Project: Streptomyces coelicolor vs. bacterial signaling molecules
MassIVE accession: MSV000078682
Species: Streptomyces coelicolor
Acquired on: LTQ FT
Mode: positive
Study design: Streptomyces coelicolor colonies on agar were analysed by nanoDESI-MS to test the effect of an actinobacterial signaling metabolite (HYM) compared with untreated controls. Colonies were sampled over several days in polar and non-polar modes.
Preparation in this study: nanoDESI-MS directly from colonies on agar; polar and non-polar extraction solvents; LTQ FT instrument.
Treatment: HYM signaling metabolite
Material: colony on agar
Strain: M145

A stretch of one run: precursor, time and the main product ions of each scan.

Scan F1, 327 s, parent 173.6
69.9=42|113.8=10|116.0=60|117.0=13|126.9=100|127.9=36|129.0=11|129.9=13|131.0=56|131.9=14|144.0=11|144.9=24|146.0=11|149.5=11|154.9=78|155.9=36|160.9=30|164.0=22

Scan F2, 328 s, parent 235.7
69.8=6|109.9=44|117.9=96|132.0=7|138.0=12|148.9=37|162.0=54|163.0=5|165.9=100|167.0=7|176.9=4|189.9=19|191.1=9|192.0=17|207.0=56|208.1=6|217.0=23|218.0=8

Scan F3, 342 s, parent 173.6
69.8=27|114.0=11|115.9=50|117.0=14|126.9=100|128.0=32|130.0=18|131.0=44|131.9=15|137.1=10|144.0=13|144.9=14|145.9=14|151.9=10|155.0=49|156.0=46|160.9=17|163.9=21

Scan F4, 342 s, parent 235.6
69.9=5|109.9=42|117.9=79|132.0=5|137.9=12|148.9=34|162.1=51|163.0=6|165.9=100|167.0=8|176.9=4|190.0=19|191.0=5|192.0=14|207.1=65|208.1=9|217.0=22|218.0=7

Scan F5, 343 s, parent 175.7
59.8=25|115.9=18|129.0=6|130.0=19|139.9=5|157.0=100|158.0=52|158.9=75|166.4=3

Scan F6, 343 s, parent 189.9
59.8=8|125.9=9|129.0=38|130.0=18|142.9=14|144.1=3|146.9=3|158.0=4|171.0=100|172.0=16|173.0=5

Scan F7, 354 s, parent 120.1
57.8=6|58.8=16|59.8=8|71.8=12|72.8=23|73.8=89|101.8=100|102.9=6

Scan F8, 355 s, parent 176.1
59.8=25|115.9=21|129.0=5|130.0=17|139.9=4|157.0=95|158.0=55|158.9=100

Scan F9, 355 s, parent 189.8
59.9=9|126.0=8|128.9=37|130.0=17|142.9=15|143.9=4|158.0=4|171.0=100|172.0=15|172.9=3

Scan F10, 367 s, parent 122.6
56.9=7|70.0=19|73.9=12|76.0=8|80.9=52|81.8=19|93.9=15|94.9=41|101.3=9|102.0=16|104.0=34|104.9=41|105.9=7|110.0=10|110.5=8|112.0=14|113.3=100|122.3=18

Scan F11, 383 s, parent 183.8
109.1=3|122.9=3|137.0=22|137.9=6|141.8=21|154.9=6|155.9=3|165.0=30|165.9=100|166.9=11|171.3=5|173.8=5|174.4=8

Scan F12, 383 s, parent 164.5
107.0=3|117.9=3|118.9=24|119.8=23|120.9=7|121.9=19|123.0=17|132.9=3|135.9=6|137.0=4|140.6=4|142.8=14|143.5=4|145.9=30|146.9=100|151.7=7|152.3=7|154.5=4

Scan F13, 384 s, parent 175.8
59.8=22|115.9=20|128.9=5|129.9=18|140.0=4|157.0=100|158.0=46|158.9=70

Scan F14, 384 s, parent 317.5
115.9=14|117.9=9|170.0=55|182.0=9|196.9=12|199.0=9|201.0=17|202.0=9|227.1=13|249.1=10|256.2=35|272.1=12|284.2=9|288.2=10|298.2=27|299.1=100|300.1=52|302.9=10

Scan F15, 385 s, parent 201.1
99.8=8|111.9=4|121.8=4|128.9=100|143.9=12|154.1=9|156.3=7|165.1=5|169.0=13|172.7=21|184.2=4|191.1=5

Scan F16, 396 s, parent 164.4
95.0=10|118.0=9|118.9=23|119.8=24|120.9=22|121.9=35|122.9=25|132.8=8|134.8=4|135.9=6|137.0=6|140.5=4|143.0=77|143.5=27|145.9=82|146.9=100|151.8=52|152.4=15

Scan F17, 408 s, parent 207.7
78.9=3|120.9=3|122.7=38|137.0=4|139.9=19|149.1=3|162.1=7|163.7=6|178.9=8|187.1=8|189.0=18|189.9=100|191.0=17|195.2=4

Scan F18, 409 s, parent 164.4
118.9=29|119.8=14|120.9=5|121.9=8|122.8=17|132.9=3|136.0=7|136.9=6|145.9=15|146.9=100|151.8=3

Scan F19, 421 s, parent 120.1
57.8=11|58.8=32|59.8=16|71.9=16|72.9=40|73.8=67|101.8=100|102.8=7

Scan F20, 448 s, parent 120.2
57.8=9|58.8=24|59.8=12|71.8=7|72.9=14|73.8=69|101.9=100|102.8=6|108.1=7|116.8=4

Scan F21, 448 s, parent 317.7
118.0=5|169.9=41|181.9=5|189.0=13|200.1=7|201.1=8|228.9=5|256.3=36|270.8=9|272.0=6|274.0=6|275.1=7|281.1=7|284.1=6|299.0=100|300.1=43|303.0=6|308.0=9

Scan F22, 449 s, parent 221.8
103.9=100|105.0=3|116.8=4|117.8=5|163.0=4|175.0=14|176.1=7|177.1=15|200.5=9|203.0=24|204.0=14|212.2=3|213.4=3

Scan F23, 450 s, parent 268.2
112.0=6|138.1=6|139.0=6|199.1=10|208.1=38|209.1=12|209.9=7|221.0=7|223.0=96|225.1=9|226.1=45|227.0=22|240.0=38|240.9=100|250.1=25|251.2=59|252.1=22|254.3=5

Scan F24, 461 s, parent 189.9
59.8=7|125.9=13|128.9=39|130.0=17|142.9=20|144.0=4|158.0=4|171.0=100|172.0=15|172.9=4

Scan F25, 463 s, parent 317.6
116.0=7|117.9=5|170.0=44|188.1=6|198.9=6|200.0=6|201.1=17|211.0=6|217.1=7|227.0=8|243.5=7|248.6=6|256.3=50|271.1=6|298.0=9|299.0=100|300.1=47|308.2=10

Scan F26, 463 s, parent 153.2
80.9=6|92.8=9|94.9=7|105.8=18|106.9=10|109.0=10|109.9=17|110.9=52|111.9=50|125.0=7|128.8=20|129.8=20|134.0=20|134.9=100|135.9=7|140.5=16|143.2=14|143.9=7

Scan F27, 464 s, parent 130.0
111.0=18|111.8=100|116.2=9|118.3=23|119.0=11|121.0=20|127.5=10|130.0=3

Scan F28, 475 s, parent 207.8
121.0=3|122.7=72|130.9=9|139.9=22|161.1=3|161.9=4|178.8=4|179.5=3|189.0=26|189.9=100|190.9=15|195.0=4|195.9=3|198.1=3

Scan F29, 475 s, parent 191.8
61.8=22|100.9=3|117.9=3|118.9=12|122.8=77|144.9=4|149.8=12|162.1=6|164.0=7|170.5=3|173.0=87|173.9=100|174.9=18|182.9=11

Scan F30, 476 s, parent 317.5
115.9=15|118.0=6|147.0=9|165.7=5|169.9=58|171.0=5|189.2=10|196.1=6|198.0=5|226.1=6|249.1=8|256.2=47|282.2=7|287.0=7|298.1=9|299.0=100|300.1=38|301.2=5

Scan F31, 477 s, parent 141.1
57.8=12|70.1=14|95.0=4|96.0=56|97.9=4|98.8=15|112.8=100|113.4=5|123.2=13|124.1=59

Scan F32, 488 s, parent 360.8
156.0=7|179.8=7|212.8=10|213.9=100|226.0=6|230.0=11|243.0=8|245.1=36|246.1=9|269.6=6|292.0=12|314.9=6|322.7=7|325.0=19|338.3=7|342.1=20|343.2=40|344.0=19

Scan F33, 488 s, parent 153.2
80.9=9|92.8=15|94.9=16|105.9=13|107.0=11|108.9=18|109.8=11|110.9=38|111.8=44|124.9=9|128.9=9|129.7=20|133.9=10|134.9=100|135.9=10|140.4=9|141.2=10|143.8=9

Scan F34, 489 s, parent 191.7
61.8=16|118.9=7|122.7=61|149.8=14|162.1=3|163.9=5|173.0=74|173.9=100|174.9=16|183.0=4

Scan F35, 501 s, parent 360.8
156.0=4|214.0=100|229.2=4|230.0=10|244.9=26|262.9=4|271.1=4|286.3=5|292.1=12|293.0=4|315.1=6|322.9=7|325.0=19|330.2=6|338.3=12|341.5=9|342.2=10|343.0=24

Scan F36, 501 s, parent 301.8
118.1=8|132.0=9|166.1=15|170.9=9|172.0=8|186.2=10|197.1=9|203.1=12|211.6=10|232.9=17|240.7=38|241.2=8|244.9=100|254.9=13|256.2=58|273.0=10|283.1=79|284.2=58

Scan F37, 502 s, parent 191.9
61.8=13|118.9=9|122.7=42|145.0=4|149.8=15|163.9=5|173.0=60|173.9=100|174.9=15|183.0=6

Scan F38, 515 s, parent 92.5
71.4=15|80.3=100|87.8=4|89.4=29

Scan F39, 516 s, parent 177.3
117.9=10|121.0=4|139.9=4|148.9=28|158.0=15|159.0=100|159.9=9

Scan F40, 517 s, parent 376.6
140.0=9|155.9=8|229.9=100|244.9=6|248.0=3|261.2=5|291.8=5|308.0=7|309.1=3|316.9=5|329.8=4|332.1=4|357.0=8|358.1=20|359.1=18|360.1=4

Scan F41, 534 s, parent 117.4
57.9=35|58.8=28|70.8=6|71.9=100|99.8=5

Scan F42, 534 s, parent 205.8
75.9=8|187.0=20|188.0=100|188.9=10

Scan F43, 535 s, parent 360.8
180.0=13|204.0=13|213.9=40|229.1=9|245.0=100|246.4=9|247.6=8|263.0=11|271.1=7|292.0=11|324.0=9|325.0=49|338.4=28|342.1=29|343.1=44|344.1=17|350.7=9|351.9=25

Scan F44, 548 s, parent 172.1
56.8=6|84.9=7|112.0=6|124.9=7|125.9=6|127.0=10|129.0=8|130.0=31|135.1=5|143.0=6|150.9=21|152.9=100|154.0=23|154.9=13|159.8=33|162.2=4

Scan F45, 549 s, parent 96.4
55.8=12|61.8=15|64.1=3|68.9=10|72.3=58|74.1=5|75.0=7|78.5=8|80.8=50|83.1=17|83.9=100|85.4=31|93.0=7|94.4=22

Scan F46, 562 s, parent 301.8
115.9=13|132.1=24|133.1=25|165.8=45|171.0=25|210.9=14|232.9=19|241.0=34|245.0=100|255.0=16|256.0=35|258.2=15|260.1=13|270.9=32|271.6=16|283.0=86|284.1=89|284.9=18

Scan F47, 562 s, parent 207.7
111.0=5|121.0=6|122.8=67|130.9=22|139.9=7|148.9=9|151.0=8|160.9=7|163.0=5|178.5=13|179.2=12|186.5=8|189.0=60|189.9=100|190.9=13|194.7=5|195.3=6|197.9=6

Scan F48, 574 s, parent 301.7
165.1=5|166.0=22|186.1=6|196.9=8|202.0=5|232.9=7|240.8=19|242.1=10|245.1=100|246.0=5|255.1=21|256.2=33|257.0=10|270.9=13|281.0=5|283.1=47|284.1=42|292.6=11

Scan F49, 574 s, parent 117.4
57.8=54|58.9=52|70.8=4|71.8=100|99.8=12

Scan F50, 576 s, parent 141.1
70.0=23|81.1=5|96.0=60|99.1=13|112.9=100|114.0=7|114.9=11|122.9=14|124.1=20

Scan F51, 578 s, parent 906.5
769.3=19|800.9=21|815.3=26|822.3=13|833.0=18|837.1=33|846.6=19|849.3=14|857.4=28|859.8=28|860.7=13|863.9=16|871.5=14|876.2=22|882.6=13|888.0=100|888.8=79|889.5=29

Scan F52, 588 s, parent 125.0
56.8=3|68.9=6|78.9=5|80.9=22|81.9=16|82.9=17|84.8=16|95.9=10|96.9=19|104.1=4|105.9=7|106.9=100|107.8=8|112.4=7|113.0=9

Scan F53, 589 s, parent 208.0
111.0=7|119.1=5|120.9=4|122.8=54|126.9=5|130.9=17|133.0=8|137.0=18|139.9=50|147.0=5|149.0=10|151.1=10|161.0=6|179.0=7|179.9=7|189.0=76|189.9=87|190.9=100
